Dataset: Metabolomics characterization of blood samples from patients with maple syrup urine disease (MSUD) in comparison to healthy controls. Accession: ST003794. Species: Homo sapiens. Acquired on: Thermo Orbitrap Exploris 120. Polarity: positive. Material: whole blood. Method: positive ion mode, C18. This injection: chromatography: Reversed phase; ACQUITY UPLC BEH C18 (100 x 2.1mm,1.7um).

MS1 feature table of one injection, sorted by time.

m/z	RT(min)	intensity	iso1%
646.7689	4.50	8.0e5	-
91.0451	4.51	2.9e6	-
709.7901	4.51	1.1e6	-
566.0489	4.51	1.1e6	-
82.5237	4.51	9.5e5	-
94.5458	4.52	1.2e7	-
114.0735	4.52	9.8e6	-
88.0761	4.52	6.3e6	-
186.1486	4.52	2.0e6	-
445.2867	4.52	1.1e6	-
92.0431	4.52	1.0e6	-
754.0622	4.52	8.5e5	-
436.7732	4.52	8.5e5	-
74.0328	4.53	4.0e6	-
710.0767	4.54	1.9e6	-
84.0948	4.54	1.9e6	-
593.1831	4.54	1.0e6	-
565.9230	4.54	1.3e6	-
170.0627	4.55	1.9e6	-
566.4263	4.55	1.6e6	-
238.1069	4.55	1.4e6	-
592.8068	4.55	1.0e6	-
88.1124	4.56	8.0e6	-
83.0860	4.56	5.6e6	-
84.0956	4.56	2.4e6	-
677.3507	4.56	9.0e5	-
161.0380	4.56	8.7e5	-
151.0279	4.56	8.6e5	-
280.2627	4.57	2.1e6	-
82.0142	4.57	1.5e7	-
283.2817	4.57	1.7e6	-
646.4823	4.57	1.4e6	-
754.2285	4.57	8.0e5	-
104.0609	4.59	2.2e6	-
304.2111	4.59	1.1e6	-
677.7795	4.59	1.0e6	-
711.9071	4.59	9.7e5	91
790.0750	4.60	1.5e6	77
542.2887	4.60	1.2e6	-
710.0773	4.61	1.5e6	-
300.8026	4.61	1.0e6	-
439.7156	4.62	1.6e6	55
565.9233	4.63	1.1e6	-
646.7685	4.63	9.5e5	-
621.3165	4.63	9.4e5	-
828.5899	4.63	9.4e5	-
594.3077	4.63	8.8e5	-
82.5403	4.63	8.5e5	-
91.0577	4.64	2.2e6	-
646.6257	4.64	1.2e6	-
301.1398	4.64	8.8e5	-
170.0745	4.64	7.9e5	-
82.0142	4.64	1.5e7	-
309.1258	4.64	9.5e6	17
542.0382	4.64	1.1e6	73
88.1124	4.65	8.2e6	-
489.3124	4.65	1.3e6	-
74.0327	4.66	4.3e6	-
754.3950	4.68	8.8e5	-
593.0588	4.68	1.6e6	-
677.7797	4.68	1.3e6	-
790.2411	4.68	1.1e6	-
948.0851	4.68	8.0e5	-
353.1155	4.69	3.5e6	22
81.0533	4.69	2.7e6	-
566.0480	4.69	8.7e5	-
677.4929	4.70	1.4e6	-
677.6361	4.70	1.2e6	-
592.8074	4.70	1.1e6	-
74.0605	4.71	2.8e6	-
790.5753	4.71	1.1e6	-
151.0279	4.71	8.4e5	-
84.0780	4.71	1.7e6	-
511.3258	4.71	1.6e6	37
340.2403	4.71	9.8e5	-
104.0624	4.72	1.6e6	-
95.0492	4.72	9.3e5	-
114.0734	4.73	9.1e6	-
356.2633	4.73	6.3e6	-
792.2429	4.73	1.1e6	-
638.7275	4.75	8.3e5	-
339.2368	4.75	5.0e6	-
357.2666	4.75	1.4e6	-
593.1829	4.75	1.1e6	-
361.2186	4.76	7.2e6	20
149.0476	4.76	1.9e6	-
559.3432	4.76	1.3e6	-
181.1068	4.76	1.2e6	-
533.3397	4.76	1.1e6	-
94.0417	4.76	9.8e5	-
790.0741	4.76	8.6e5	-
377.1925	4.77	1.5e6	-
177.0907	4.77	1.4e6	-
82.0142	4.78	1.4e7	5
190.1007	4.78	8.5e5	-
72.0284	4.78	7.7e5	-
282.2784	4.79	7.7e6	-
204.1049	4.79	6.2e6	-
102.0916	4.80	1.4e7	-
132.1018	4.80	7.8e6	-
